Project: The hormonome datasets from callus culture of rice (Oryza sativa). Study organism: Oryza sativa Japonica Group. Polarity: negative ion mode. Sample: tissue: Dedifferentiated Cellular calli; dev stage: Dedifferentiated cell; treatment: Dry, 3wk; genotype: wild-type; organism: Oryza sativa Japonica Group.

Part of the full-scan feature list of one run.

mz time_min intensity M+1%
136.991 7.93 3.5e3 -
136.974 7.93 9.7e2 -
141.044 7.94 4.1e3 -
141.039 7.94 7.8e2 -
140.994 7.94 6.6e2 -
137.004 7.96 1.1e3 -
141.050 7.99 1.1e6 -
137.061 8.00 1.9e4 -
137.029 8.04 1.4e3 -
136.992 8.07 3.4e3 -
137.019 8.07 1.6e3 -
136.999 8.08 8.1e2 -
137.030 8.09 1.7e3 -
137.061 8.10 4.5e3 -
141.002 8.11 4.7e2 -
136.991 8.13 3.0e3 -
141.092 8.20 2.8e4 -
137.061 8.21 4.1e3 -
136.992 8.22 3.2e3 -
141.038 8.24 1.0e3 -
141.002 8.24 5.9e2 -
137.097 8.28 9.1e3 -
141.031 8.28 3.2e3 -
137.061 8.29 3.3e3 -
136.992 8.32 5.3e3 -
140.986 8.36 2.2e4 -
141.019 8.36 2.1e4 -
137.036 8.38 2.7e3 -
137.044 8.38 9.3e2 -
141.067 8.39 8.0e2 -
136.992 8.42 4.9e3 -
137.049 8.43 2.2e3 -
140.983 8.43 1.4e3 -
137.052 8.45 1.7e3 -
136.999 8.46 1.0e3 -
141.092 8.52 6.4e3 -
137.097 8.54 7.9e3 -
141.002 8.54 9.6e2 -
137.061 8.57 4.8e3 -
141.031 8.58 3.0e3 -
141.092 8.60 1.9e4 -
141.038 8.60 1.3e4 -
141.019 8.61 1.8e4 -
141.056 8.64 1.3e4 -
140.986 8.65 2.5e4 -
136.999 8.66 1.1e3 -
137.036 8.68 2.6e3 -
349.151 8.73 8.3e5 -
347.136 8.74 1.6e5 -
347.119 8.75 3.5e4 -
347.207 8.76 8.5e4 -
349.187 8.80 2.1e7 -
347.089 8.82 1.7e5 -
347.127 8.85 1.5e4 -
347.172 8.91 1.5e6 -
349.134 9.00 6.9e4 -
347.100 9.01 1.3e4 -
347.155 9.02 2.3e4 -
349.187 9.03 3.5e6 -
349.164 9.03 1.1e6 -
347.006 9.11 1.8e3 -
347.226 9.17 2.8e3 -
347.081 9.19 1.2e4 -
349.142 9.19 6.8e4 -
346.995 9.20 7.9e4 -
349.097 9.21 1.3e5 -
347.190 9.21 3.1e4 -
347.145 9.30 2.7e4 -
346.984 9.35 1.7e3 -
349.160 9.36 5.9e3 -
347.126 9.39 9.7e5 -
349.178 9.41 2.7e4 -
347.135 9.41 2.1e5 -
347.044 9.44 2.7e3 -
349.187 9.44 4.8e5 -
349.203 9.47 1.7e4 -
347.207 9.49 5.8e4 -
174.078 9.52 1.2e3 -
178.978 9.52 8.1e3 -
179.083 9.60 1.7e3 -
174.122 9.61 8.9e2 -
179.088 9.61 1.2e4 -
178.999 9.61 4.5e3 -
179.119 9.69 4.9e3 -
174.056 9.73 8.4e3 -
179.002 9.79 3.9e3 -
174.085 9.82 1.7e5 -
179.056 9.86 6.2e3 -
174.122 9.88 5.1e3 -
174.095 9.90 1.2e3 -
179.056 9.90 8.2e3 -
174.078 9.91 8.5e2 -
178.978 10.00 6.6e3 -
174.049 10.03 1.9e3 -
179.014 10.04 8.7e3 -
179.083 10.05 1.8e3 -
179.048 10.10 2.4e5 -
174.102 10.12 2.3e3 -
174.078 10.13 6.9e2 -
179.002 10.18 1.6e5 -
174.068 10.19 7.1e3 -
179.010 10.24 6.9e3 -
179.119 10.28 1.3e4 -
179.035 10.31 1.9e5 -
174.097 10.31 2.1e3 -
179.048 10.37 1.8e3 -
174.122 10.38 4.3e3 -
179.108 10.43 6.5e3 -
179.083 10.48 1.1e3 -
179.047 10.51 8.0e2 -
174.028 10.55 9.8e2 -
179.088 10.59 3.1e5 -
174.020 10.62 2.4e3 -
179.014 10.64 5.6e3 -
174.050 10.67 9.6e2 -
179.046 10.68 1.3e3 -
174.056 10.70 6.2e4 -
174.122 10.73 4.8e3 -
174.050 10.77 1.0e3 -
179.119 10.80 3.3e3 -
174.078 10.83 2.4e3 -
178.978 10.83 7.1e3 -
179.014 10.86 5.2e3 -
179.046 10.86 2.1e3 -
179.083 10.86 6.9e2 -
179.062 10.94 1.5e3 -
179.091 10.94 7.7e2 -
179.081 10.95 2.3e3 -
179.002 10.96 9.9e2 -
174.041 10.98 2.5e3 -
174.049 10.99 1.6e3 -
174.110 10.99 1.5e3 -
174.078 11.00 7.4e2 -
179.071 11.00 4.0e5 -
174.122 11.03 1.8e4 -
178.978 11.11 7.7e3 -
174.078 11.13 7.3e3 -
179.014 11.18 7.2e3 -
179.071 11.21 3.6e5 -
179.046 11.24 2.4e3 -
179.119 11.25 2.3e3 -
174.122 11.31 1.7e4 -
179.026 11.35 3.5e3 -
179.035 11.37 6.2e5 -
179.063 11.42 7.4e2 -
178.999 11.45 4.7e3 -
174.078 11.48 7.1e2 -
263.112 11.54 6.1e5 -
269.087 11.54 1.5e4 -
269.115 11.55 2.3e3 -
269.151 11.56 3.4e3 -
263.128 11.62 6.1e3 -
269.151 11.64 3.6e3 -
263.041 11.64 1.3e3 -
269.151 11.66 3.1e3 -
263.069 11.68 1.4e4 -
263.095 11.68 1.3e4 -
269.159 11.68 2.7e3 -
263.041 11.70 1.4e3 -
269.006 11.71 1.3e3 -
263.059 11.71 3.8e3 -
269.060 11.73 2.0e3 -
269.249 11.73 1.1e3 -
263.164 11.78 1.5e3 -
263.150 11.82 2.7e5 -
269.115 11.82 4.4e3 -
269.158 11.84 1.4e3 -
263.105 11.85 1.3e4 -
263.129 11.86 3.2e3 -
263.056 11.87 2.8e3 -
269.150 11.89 9.2e3 -
263.094 11.99 1.5e4 -
269.140 12.01 1.5e6 -
269.067 12.06 6.6e4 -
263.129 12.13 2.7e5 -
269.094 12.13 6.8e3 -
269.079 12.13 1.8e3 -
269.049 12.14 1.6e3 -
263.140 12.16 2.1e4 -
263.069 12.17 4.9e3 -
263.077 12.18 2.3e4 -
263.093 12.18 1.7e4 -
269.103 12.19 1.7e5 -
263.056 12.20 3.8e3 -
269.249 12.23 1.4e3 -
269.060 12.23 1.4e3 -
269.088 12.24 3.9e3 -
263.041 12.24 1.7e3 -
269.023 12.28 9.8e2 -
263.095 12.28 9.2e3 -
263.150 12.32 1.0e7 -
269.060 12.32 1.9e3 -
269.093 12.39 4.1e4 -
269.045 12.43 4.1e3 -
262.976 12.44 2.0e3 -
263.056 12.50 3.2e3 -
269.103 12.50 1.0e5 -
269.150 12.52 1.1e5 -
269.087 12.58 2.8e4 -
263.092 12.60 2.8e4 -
